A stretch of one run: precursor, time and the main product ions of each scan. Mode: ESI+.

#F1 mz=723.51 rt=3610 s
x=667.519 y=1000
x=664.515 y=771
x=183.991 y=460
x=706.459 y=287
x=705.723 y=177
x=599.653 y=150
x=185.096 y=118
x=663.302 y=114
x=186.185 y=81
x=704.659 y=68

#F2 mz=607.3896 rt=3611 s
x=495.264 y=1000
x=551.327 y=269
x=439.201 y=267
x=383.139 y=31
x=607.390 y=22

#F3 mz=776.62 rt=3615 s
x=184.065 y=1000
x=733.556 y=732
x=591.570 y=126
x=635.593 y=123
x=392.317 y=116
x=653.595 y=56
x=758.630 y=52
x=386.241 y=41
x=385.254 y=37
x=390.272 y=35

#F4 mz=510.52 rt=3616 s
x=493.496 y=1000
x=492.563 y=332
x=356.403 y=29
x=367.405 y=28
x=353.390 y=23
x=464.525 y=21

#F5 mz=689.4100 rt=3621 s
x=633.440 y=1000
x=577.378 y=466
x=521.316 y=95
x=184.073 y=61
x=632.425 y=43

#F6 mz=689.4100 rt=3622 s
x=633.492 y=1000
x=577.396 y=102
x=671.635 y=97
x=632.382 y=44

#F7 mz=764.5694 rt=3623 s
x=184.073 y=1000
x=102.127 y=711
x=185.076 y=223
x=186.077 y=96
x=262.252 y=46
x=292.300 y=35
x=293.302 y=26
x=125.000 y=23

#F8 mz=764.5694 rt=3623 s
x=184.065 y=1000
x=579.544 y=868
x=185.042 y=284
x=584.694 y=139
x=721.674 y=118
x=186.107 y=108
x=746.719 y=71
x=378.373 y=61
x=623.614 y=52
x=663.523 y=49

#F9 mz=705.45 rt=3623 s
x=184.073 y=1000
x=185.076 y=148
x=313.274 y=125
x=314.276 y=117
x=249.887 y=43
x=519.629 y=42
x=249.150 y=37
x=90.082 y=37
x=429.890 y=37
x=238.273 y=37

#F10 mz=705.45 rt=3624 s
x=393.286 y=1000
x=392.298 y=921
x=705.460 y=893
x=687.650 y=758
x=184.093 y=305
x=564.515 y=265
x=688.492 y=212
x=314.349 y=175
x=313.272 y=165
x=686.779 y=159

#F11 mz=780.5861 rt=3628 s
x=390.331 y=1000
x=392.284 y=396
x=391.343 y=362
x=762.659 y=210
x=639.639 y=194
x=389.438 y=164
x=364.304 y=106
x=417.415 y=57
x=418.365 y=22

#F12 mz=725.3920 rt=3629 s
x=707.714 y=1000
x=364.231 y=848
x=365.234 y=656
x=708.540 y=457
x=669.632 y=366
x=627.646 y=318
x=362.369 y=197
x=361.280 y=191
x=311.361 y=189
x=706.660 y=183

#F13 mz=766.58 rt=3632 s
x=406.334 y=1000
x=361.294 y=228
x=748.657 y=187
x=392.319 y=126
x=378.331 y=124
x=625.574 y=108
x=389.366 y=40
x=375.340 y=32
x=581.694 y=28
x=184.069 y=26

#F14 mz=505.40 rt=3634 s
x=487.503 y=1000
x=151.163 y=115
x=193.195 y=111
x=449.495 y=77
x=137.134 y=73
x=351.324 y=68
x=488.521 y=64
x=447.471 y=63
x=253.192 y=56
x=235.291 y=53

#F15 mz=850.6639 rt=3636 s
x=184.059 y=1000
x=791.664 y=370
x=709.711 y=297
x=667.745 y=91
x=790.783 y=35
x=255.312 y=34
x=832.627 y=33
x=708.735 y=28
x=707.828 y=21

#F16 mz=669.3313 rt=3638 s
x=651.640 y=1000
x=295.255 y=711
x=652.314 y=654
x=311.320 y=537
x=650.667 y=506
x=283.258 y=475
x=613.503 y=197
x=339.387 y=194
x=340.075 y=173
x=312.345 y=124

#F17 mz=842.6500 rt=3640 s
x=657.674 y=1000
x=184.058 y=668
x=185.061 y=137
x=657.038 y=68
x=186.067 y=48
x=719.643 y=23
x=655.738 y=21

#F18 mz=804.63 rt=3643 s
x=184.031 y=1000
x=761.576 y=578
x=760.588 y=539
x=420.318 y=480
x=185.037 y=217
x=418.301 y=184
x=786.628 y=167
x=385.327 y=130
x=663.659 y=104
x=619.699 y=97

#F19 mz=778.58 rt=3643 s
x=184.073 y=1000
x=264.268 y=582
x=185.076 y=286
x=186.077 y=253
x=250.252 y=180
x=735.523 y=145
x=164.008 y=131
x=387.288 y=126
x=637.548 y=110
x=120.966 y=109

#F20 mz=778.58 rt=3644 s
x=392.337 y=1000
x=387.339 y=340
x=735.644 y=194
x=760.665 y=191
x=598.645 y=119
x=390.316 y=108
x=637.652 y=104
x=184.057 y=84
x=734.663 y=62
x=418.335 y=61

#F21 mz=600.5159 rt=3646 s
x=383.315 y=1000
x=439.386 y=828
x=411.382 y=152
x=355.293 y=61
x=467.432 y=40
x=583.506 y=36
x=582.590 y=34
x=383.920 y=31

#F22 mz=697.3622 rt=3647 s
x=323.317 y=1000
x=680.344 y=964
x=339.976 y=290
x=305.296 y=209
x=679.095 y=99
x=677.898 y=31
x=209.219 y=21

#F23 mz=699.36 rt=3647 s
x=682.516 y=1000
x=323.304 y=835
x=681.861 y=509
x=325.301 y=436
x=681.028 y=240
x=342.026 y=202
x=340.096 y=130
x=454.435 y=106
x=425.424 y=101
x=341.104 y=100

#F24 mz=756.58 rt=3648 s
x=615.607 y=1000
x=393.336 y=250
x=392.355 y=168
x=394.317 y=127
x=738.620 y=90
x=364.287 y=72
x=365.288 y=66
x=390.283 y=35
x=363.318 y=33

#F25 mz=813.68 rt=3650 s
x=184.083 y=1000
x=628.657 y=132
x=795.896 y=120
x=754.647 y=56
x=185.109 y=47
x=753.664 y=41
x=755.634 y=36
x=627.691 y=21

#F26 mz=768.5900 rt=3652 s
x=391.319 y=1000
x=405.335 y=765
x=184.073 y=630
x=379.319 y=286
x=378.276 y=179
x=627.528 y=131
x=364.260 y=129
x=377.303 y=67
x=363.288 y=62
x=95.085 y=60

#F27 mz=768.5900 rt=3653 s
x=378.303 y=1000
x=364.273 y=719
x=627.581 y=704
x=391.328 y=408
x=750.591 y=406
x=405.364 y=340
x=390.261 y=325
x=709.542 y=138
x=379.313 y=104
x=406.305 y=100

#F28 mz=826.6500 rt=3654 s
x=184.036 y=1000
x=685.657 y=237
x=185.037 y=204
x=783.686 y=79
x=808.799 y=78
x=767.623 y=65
x=186.044 y=57
x=641.776 y=43
x=684.648 y=26
x=307.333 y=21

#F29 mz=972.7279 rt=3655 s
x=954.757 y=1000
x=630.673 y=516
x=841.746 y=215
x=648.704 y=143
x=628.634 y=47
x=810.826 y=44
x=887.365 y=44
x=840.936 y=40
x=928.754 y=36
x=912.782 y=32

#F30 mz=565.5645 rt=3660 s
x=309.370 y=1000
x=281.311 y=869
x=327.343 y=316
x=299.324 y=266
x=547.606 y=213
x=282.278 y=176
x=310.326 y=164
x=548.611 y=80
x=509.396 y=36
x=267.258 y=28

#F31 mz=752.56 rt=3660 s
x=184.073 y=1000
x=186.077 y=476
x=185.076 y=431
x=709.513 y=406
x=164.008 y=366
x=120.966 y=228
x=589.553 y=150
x=611.536 y=112
x=279.267 y=103
x=187.081 y=89

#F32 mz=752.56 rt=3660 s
x=709.580 y=1000
x=392.298 y=624
x=364.286 y=180
x=184.063 y=179
x=361.258 y=165
x=734.605 y=152
x=389.286 y=93
x=611.553 y=77
x=185.045 y=70
x=186.059 y=69

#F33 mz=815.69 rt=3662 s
x=184.081 y=1000
x=797.756 y=264
x=185.052 y=246
x=186.020 y=91
x=630.662 y=35

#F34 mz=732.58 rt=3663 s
x=184.073 y=1000
x=368.323 y=532
x=369.326 y=377
x=340.292 y=373
x=367.320 y=292
x=339.288 y=222
x=341.295 y=221
x=591.569 y=183
x=365.263 y=83
x=364.260 y=64

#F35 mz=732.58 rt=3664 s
x=591.640 y=1000
x=365.337 y=599
x=393.364 y=461
x=364.332 y=454
x=714.656 y=416
x=366.312 y=328
x=392.393 y=311
x=394.326 y=294
x=368.375 y=200
x=184.073 y=163

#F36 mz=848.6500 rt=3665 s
x=184.023 y=1000
x=707.612 y=284
x=789.607 y=154
x=663.648 y=74
x=788.705 y=58
x=526.391 y=31
x=538.441 y=21

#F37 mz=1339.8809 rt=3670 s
x=774.726 y=1000
x=1118.985 y=490
x=1321.967 y=233
x=1136.852 y=210
x=956.853 y=192
x=632.748 y=163
x=566.640 y=147
x=1321.011 y=115
x=1178.119 y=102
x=1264.111 y=99

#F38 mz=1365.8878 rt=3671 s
x=1348.111 y=1000
x=813.707 y=651
x=982.926 y=588
x=998.892 y=494
x=798.536 y=447
x=801.821 y=441
x=999.896 y=441
x=1162.014 y=376
x=658.689 y=332
x=871.627 y=311

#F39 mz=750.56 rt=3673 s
x=184.071 y=1000
x=185.056 y=270
x=626.692 y=115
x=186.089 y=89
x=390.319 y=34
x=364.310 y=25

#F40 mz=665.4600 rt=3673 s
x=609.396 y=1000
x=553.333 y=571
x=665.459 y=562
x=552.331 y=277
x=608.393 y=251
x=497.271 y=37
x=551.328 y=30
x=496.266 y=25

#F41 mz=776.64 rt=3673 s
x=184.073 y=1000
x=185.076 y=224
x=652.599 y=111
x=186.077 y=78
x=124.999 y=31

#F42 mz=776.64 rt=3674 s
x=652.663 y=1000
x=184.064 y=919
x=185.050 y=196
x=776.649 y=83
x=186.059 y=66
x=733.678 y=38

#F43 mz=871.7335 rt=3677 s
x=686.655 y=1000
x=813.616 y=756
x=812.663 y=755
x=853.885 y=163
x=688.632 y=139
x=685.662 y=91
x=811.737 y=77
x=689.597 y=57
x=863.165 y=50
x=615.488 y=48

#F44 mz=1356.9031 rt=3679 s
x=748.728 y=1000
x=749.778 y=885
x=790.667 y=798
x=813.721 y=679
x=760.562 y=578
x=1214.283 y=410
x=774.786 y=396
x=789.788 y=382
x=1338.992 y=375
x=775.660 y=342

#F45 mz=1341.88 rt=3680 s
x=748.792 y=1000
x=775.011 y=793
x=1324.189 y=719
x=874.897 y=437
x=1120.935 y=418
x=1138.996 y=378
x=776.793 y=324
x=977.149 y=244
x=1167.902 y=229
x=788.808 y=198

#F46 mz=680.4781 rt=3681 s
x=662.627 y=1000
x=624.444 y=915
x=311.288 y=840
x=663.559 y=809
x=645.632 y=300
x=354.373 y=186
x=623.500 y=163
x=619.704 y=160
x=622.643 y=116
x=617.352 y=110

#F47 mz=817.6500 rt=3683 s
x=184.090 y=1000
x=185.071 y=221
x=632.682 y=177
x=186.097 y=111
x=799.852 y=111
x=187.140 y=29
x=631.815 y=25

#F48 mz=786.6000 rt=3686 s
x=645.624 y=1000
x=184.033 y=485
x=309.271 y=143
x=310.284 y=110
x=727.594 y=31
x=311.333 y=21

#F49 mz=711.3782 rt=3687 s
x=337.321 y=1000
x=694.297 y=734
x=340.017 y=237
x=693.036 y=93
x=565.635 y=63
x=655.483 y=53
x=587.659 y=38

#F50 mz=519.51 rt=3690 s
x=109.101 y=1000
x=137.132 y=986
x=123.116 y=957
x=95.085 y=725
x=151.148 y=564
x=183.137 y=527
x=97.101 y=479
x=111.116 y=407
x=165.163 y=355
x=179.179 y=308

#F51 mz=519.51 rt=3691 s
x=501.581 y=1000
x=435.474 y=211
x=393.403 y=186
x=379.416 y=185
x=337.370 y=154
x=351.363 y=150
x=365.332 y=149
x=421.450 y=145
x=323.353 y=144
x=449.483 y=136

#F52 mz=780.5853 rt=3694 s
x=420.329 y=1000
x=392.333 y=492
x=762.685 y=224
x=361.299 y=223
x=389.356 y=201
x=639.654 y=67
x=390.337 y=47
x=391.681 y=43
x=420.938 y=38
x=364.295 y=26

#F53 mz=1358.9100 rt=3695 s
x=775.716 y=1000
x=774.736 y=718
x=762.892 y=339
x=1176.702 y=268
x=994.861 y=241
x=790.720 y=196
x=1258.305 y=186
x=792.799 y=139
x=632.855 y=131
x=762.093 y=130

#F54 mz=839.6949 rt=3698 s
x=184.090 y=1000
x=780.679 y=405
x=821.807 y=267
x=779.665 y=162
x=654.651 y=145
x=470.574 y=108
x=656.704 y=55
x=655.629 y=21

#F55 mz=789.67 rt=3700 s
x=184.078 y=1000
x=185.056 y=210
x=771.745 y=150
x=186.048 y=62
x=604.566 y=34
x=770.732 y=27

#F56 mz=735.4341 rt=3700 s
x=379.361 y=1000
x=718.259 y=498
x=361.374 y=358
x=321.977 y=279
x=184.087 y=244
x=594.654 y=94
x=593.629 y=45
x=716.710 y=31
x=592.623 y=29

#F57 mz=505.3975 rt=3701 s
x=487.592 y=1000
x=151.144 y=99
x=486.762 y=93
x=447.480 y=80
x=179.174 y=76
x=125.141 y=76
x=165.166 y=68
x=137.107 y=68
x=109.136 y=59
x=421.274 y=57

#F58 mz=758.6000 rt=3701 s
x=184.073 y=1000
x=394.338 y=228
x=395.342 y=169
x=393.334 y=114
x=97.101 y=101
x=368.323 y=96
x=617.586 y=83
x=367.317 y=67
x=95.085 y=67
x=111.116 y=61

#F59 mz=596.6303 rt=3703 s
x=578.662 y=1000
x=579.630 y=558
x=550.645 y=120
x=560.719 y=77
x=577.690 y=72

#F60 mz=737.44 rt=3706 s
x=720.515 y=1000
x=379.371 y=890
x=381.417 y=612
x=380.427 y=399
x=719.719 y=395
x=613.610 y=352
x=363.424 y=266
x=591.677 y=222
x=324.122 y=158
x=322.089 y=148

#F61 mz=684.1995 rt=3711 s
x=341.017 y=1000
x=359.027 y=686
x=355.069 y=589
x=221.084 y=434
x=149.044 y=304
x=429.087 y=281
x=225.042 y=269
x=281.050 y=183
x=285.009 y=181
x=400.983 y=161

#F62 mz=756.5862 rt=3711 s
x=364.318 y=1000
x=392.346 y=544
x=393.354 y=384
x=738.683 y=294
x=390.346 y=287
x=365.333 y=158
x=615.618 y=70
x=367.356 y=66
x=446.388 y=51
x=444.366 y=49

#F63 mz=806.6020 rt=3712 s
x=361.272 y=1000
x=415.319 y=611
x=446.338 y=448
x=387.288 y=431
x=348.361 y=287
x=119.085 y=275
x=203.179 y=231
x=91.054 y=210
x=95.085 y=205
x=392.291 y=201

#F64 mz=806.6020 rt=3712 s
x=446.357 y=1000
x=392.333 y=415
x=788.682 y=206
x=420.367 y=193
x=361.277 y=158
x=415.334 y=156
x=665.686 y=97
x=387.328 y=58
x=447.032 y=26

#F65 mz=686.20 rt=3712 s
x=343.014 y=1000
x=341.016 y=934
x=149.044 y=891
x=221.084 y=746
x=361.025 y=709
x=359.027 y=646
x=225.042 y=571
x=342.017 y=523
x=285.009 y=388
x=360.027 y=353

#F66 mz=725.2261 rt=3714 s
x=364.237 y=1000
x=707.674 y=857
x=708.410 y=560
x=365.250 y=454
x=706.633 y=303
x=351.341 y=276
x=669.547 y=268
x=362.322 y=264
x=361.247 y=180
x=577.506 y=167

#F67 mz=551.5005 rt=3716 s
x=239.251 y=1000
x=495.296 y=919
x=534.594 y=167
x=533.602 y=137
x=137.114 y=128
x=221.200 y=122
x=123.079 y=114
x=211.143 y=90
x=267.137 y=79
x=151.150 y=77

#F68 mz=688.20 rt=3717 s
x=343.014 y=1000
x=361.025 y=652
x=149.044 y=554
x=221.084 y=446
x=345.012 y=391
x=344.015 y=365
x=342.017 y=365
x=223.080 y=359
x=225.042 y=350
x=151.041 y=336

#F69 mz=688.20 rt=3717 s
x=431.122 y=1000
x=433.127 y=874
x=432.137 y=599
x=671.493 y=434
x=430.147 y=252
x=283.274 y=233
x=357.108 y=182
x=255.254 y=159
x=429.080 y=157
x=343.078 y=156

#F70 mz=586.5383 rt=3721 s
x=313.311 y=1000
x=551.589 y=827
x=568.811 y=632
x=569.575 y=466
x=264.292 y=206
x=523.651 y=182
x=568.098 y=126
x=550.815 y=79
x=341.106 y=78
x=530.555 y=53

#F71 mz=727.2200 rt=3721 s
x=709.770 y=1000
x=475.268 y=663
x=670.479 y=482
x=419.232 y=414
x=669.688 y=342
x=708.757 y=283
x=363.142 y=181
x=668.711 y=171
x=615.684 y=149
x=453.444 y=144

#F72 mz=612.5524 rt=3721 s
x=264.268 y=1000
x=412.414 y=640
x=594.617 y=509
x=440.445 y=486
x=454.460 y=409
x=566.586 y=358
x=384.382 y=335
x=482.492 y=327
x=352.393 y=274
x=324.361 y=271

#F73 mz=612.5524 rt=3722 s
x=313.277 y=1000
x=577.607 y=894
x=595.612 y=852
x=339.339 y=834
x=594.789 y=800
x=264.293 y=181
x=412.448 y=140
x=440.465 y=100
x=593.730 y=97
x=454.553 y=92

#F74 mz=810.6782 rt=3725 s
x=792.764 y=1000
x=751.678 y=336
x=669.713 y=250
x=630.706 y=215
x=750.710 y=178
x=184.073 y=99
x=648.746 y=86
x=668.754 y=34
x=627.621 y=32
x=641.755 y=26

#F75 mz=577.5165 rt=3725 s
x=577.516 y=1000
x=95.085 y=628
x=109.101 y=487
x=97.101 y=321
x=123.116 y=274
x=135.116 y=232
x=121.101 y=218
x=265.252 y=207
x=111.116 y=153
x=239.236 y=143

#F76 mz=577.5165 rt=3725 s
x=265.271 y=1000
x=559.658 y=618
x=239.243 y=457
x=313.317 y=328
x=321.321 y=218
x=521.436 y=214
x=558.861 y=179
x=151.155 y=116
x=503.570 y=112
x=135.082 y=99

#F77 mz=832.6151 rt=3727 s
x=387.288 y=1000
x=361.272 y=584
x=184.073 y=540
x=472.353 y=264
x=446.338 y=214
x=374.377 y=136
x=119.085 y=135
x=348.361 y=125
x=133.101 y=118
x=203.179 y=116

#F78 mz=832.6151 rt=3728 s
x=472.393 y=1000
x=446.392 y=513
x=814.734 y=197
x=387.323 y=127
x=361.295 y=119
x=691.686 y=59
x=418.335 y=44
x=470.343 y=29
x=774.693 y=26

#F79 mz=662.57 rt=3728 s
x=645.607 y=1000
x=339.318 y=914
x=607.379 y=764
x=627.618 y=237
x=519.353 y=193
x=644.666 y=177
x=337.308 y=135
x=363.314 y=94
x=289.241 y=78
x=551.340 y=70

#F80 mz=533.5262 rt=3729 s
x=113.059 y=1000
x=123.116 y=984
x=109.101 y=909
x=137.132 y=760
x=151.148 y=637
x=95.085 y=601
x=533.522 y=467
x=155.106 y=457
x=137.096 y=397
x=165.163 y=355

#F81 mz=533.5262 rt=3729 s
x=515.536 y=1000
x=323.314 y=205
x=365.342 y=203
x=281.332 y=203
x=309.307 y=198
x=351.328 y=186
x=407.383 y=180
x=337.338 y=169
x=379.400 y=166
x=393.416 y=163

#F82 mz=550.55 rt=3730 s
x=239.212 y=1000
x=533.538 y=739
x=532.548 y=238
x=211.179 y=135
x=123.057 y=128
x=137.081 y=114
x=495.354 y=107
x=221.210 y=103
x=267.286 y=89
x=151.117 y=80

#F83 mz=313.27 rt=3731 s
x=257.231 y=1000
x=239.203 y=840
x=109.149 y=257
x=81.057 y=250
x=83.083 y=237
x=123.102 y=226
x=97.107 y=199
x=295.220 y=128
x=85.115 y=115
x=151.166 y=107

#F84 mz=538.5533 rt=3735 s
x=239.236 y=1000
x=267.267 y=968
x=520.541 y=516
x=254.282 y=194
x=282.315 y=159
x=123.116 y=122
x=282.278 y=109
x=183.174 y=109
x=366.407 y=108
x=300.327 y=107

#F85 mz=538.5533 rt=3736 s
x=503.544 y=1000
x=521.481 y=417
x=520.587 y=255
x=485.544 y=113
x=267.250 y=108
x=239.274 y=96
x=123.110 y=49
x=300.349 y=28
x=445.504 y=24
x=522.126 y=21

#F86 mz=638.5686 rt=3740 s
x=310.309 y=1000
x=311.314 y=917
x=372.365 y=816
x=371.362 y=593
x=620.619 y=480
x=354.358 y=359
x=353.352 y=348
x=283.262 y=333
x=355.339 y=166
x=621.597 y=98

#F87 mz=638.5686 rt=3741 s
x=620.712 y=1000
x=339.284 y=741
x=621.598 y=550
x=603.606 y=446
x=354.371 y=214
x=353.424 y=171
x=311.275 y=71
x=619.772 y=66
x=283.253 y=49
x=372.419 y=35

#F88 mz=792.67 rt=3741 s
x=264.268 y=1000
x=252.268 y=138
x=282.278 y=130
x=265.271 y=91
x=184.073 y=84
x=614.621 y=22

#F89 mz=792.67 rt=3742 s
x=612.616 y=1000
x=264.283 y=457
x=630.648 y=281
x=614.640 y=143
x=607.626 y=134
x=600.689 y=39
x=184.081 y=36
x=613.271 y=24
x=606.659 y=21

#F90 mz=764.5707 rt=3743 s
x=491.385 y=1000
x=467.379 y=611
x=575.532 y=432
x=184.051 y=383
x=579.573 y=283
x=747.672 y=157
x=729.691 y=123
x=493.373 y=102
x=465.423 y=77
x=185.055 y=73

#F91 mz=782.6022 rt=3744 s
x=391.319 y=1000
x=419.351 y=854
x=393.335 y=205
x=392.291 y=185
x=364.260 y=151
x=95.085 y=137
x=294.314 y=86
x=109.101 y=80
x=266.283 y=73
x=121.101 y=66

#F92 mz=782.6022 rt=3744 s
x=392.327 y=1000
x=364.284 y=732
x=391.450 y=445
x=419.381 y=376
x=641.661 y=368
x=764.682 y=297
x=390.350 y=204
x=393.304 y=74
x=470.406 y=59
x=418.350 y=30

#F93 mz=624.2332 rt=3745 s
x=221.084 y=1000
x=225.042 y=544
x=295.102 y=370
x=149.044 y=360
x=239.094 y=308
x=281.050 y=305
x=207.032 y=232
x=299.061 y=207
x=147.065 y=121
x=369.120 y=112

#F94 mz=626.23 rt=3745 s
x=221.084 y=1000
x=225.042 y=532
x=149.044 y=454
x=223.080 y=382
x=239.094 y=316
x=222.084 y=288
x=295.102 y=261
x=281.050 y=258
x=297.099 y=223
x=207.032 y=215

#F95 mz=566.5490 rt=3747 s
x=282.329 y=1000
x=310.349 y=868
x=300.336 y=359
x=328.342 y=307
x=267.325 y=104
x=548.638 y=72
x=510.346 y=49
x=440.240 y=39
x=439.265 y=30
x=509.281 y=28

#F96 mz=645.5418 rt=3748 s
x=287.236 y=1000
x=341.304 y=634
x=269.225 y=492
x=203.179 y=353
x=189.163 y=245
x=259.241 y=191
x=361.272 y=173
x=175.147 y=139
x=645.536 y=106
x=185.132 y=88

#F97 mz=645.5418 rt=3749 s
x=287.246 y=1000
x=341.348 y=793
x=627.614 y=747
x=269.220 y=249
x=361.290 y=230
x=203.170 y=138
x=189.145 y=77
x=245.301 y=31
x=175.151 y=25
x=343.379 y=24

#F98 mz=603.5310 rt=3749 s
x=265.250 y=1000
x=585.603 y=680
x=584.626 y=492
x=339.283 y=364
x=264.299 y=289
x=529.523 y=262
x=247.264 y=227
x=321.321 y=222
x=236.257 y=137
x=547.517 y=120

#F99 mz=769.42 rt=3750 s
x=184.073 y=1000
x=265.271 y=161
x=264.267 y=145
x=185.076 y=105
x=395.386 y=95
x=628.534 y=62
x=266.274 y=41
x=709.516 y=37
x=164.007 y=30
x=378.307 y=28

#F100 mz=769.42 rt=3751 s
x=752.388 y=1000
x=395.441 y=495
x=628.633 y=110
x=751.044 y=77
x=184.055 y=40
x=588.729 y=31
x=709.552 y=26
x=725.592 y=22
x=406.315 y=21
x=392.356 y=21

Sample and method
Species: Homo sapiens
Acquired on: LTQ Orbitrap Velos
Preparation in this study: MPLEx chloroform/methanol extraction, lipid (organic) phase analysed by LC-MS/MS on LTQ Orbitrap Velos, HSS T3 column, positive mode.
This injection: material: primary human microvascular endothelial cells; time: 0 h; method: lipidomics, positive mode, HSS T3 column, LTQ Orbitrap Velos; extract: MPLEx chloroform phase (lipids); treatment: icMERS-CoV infection
Study: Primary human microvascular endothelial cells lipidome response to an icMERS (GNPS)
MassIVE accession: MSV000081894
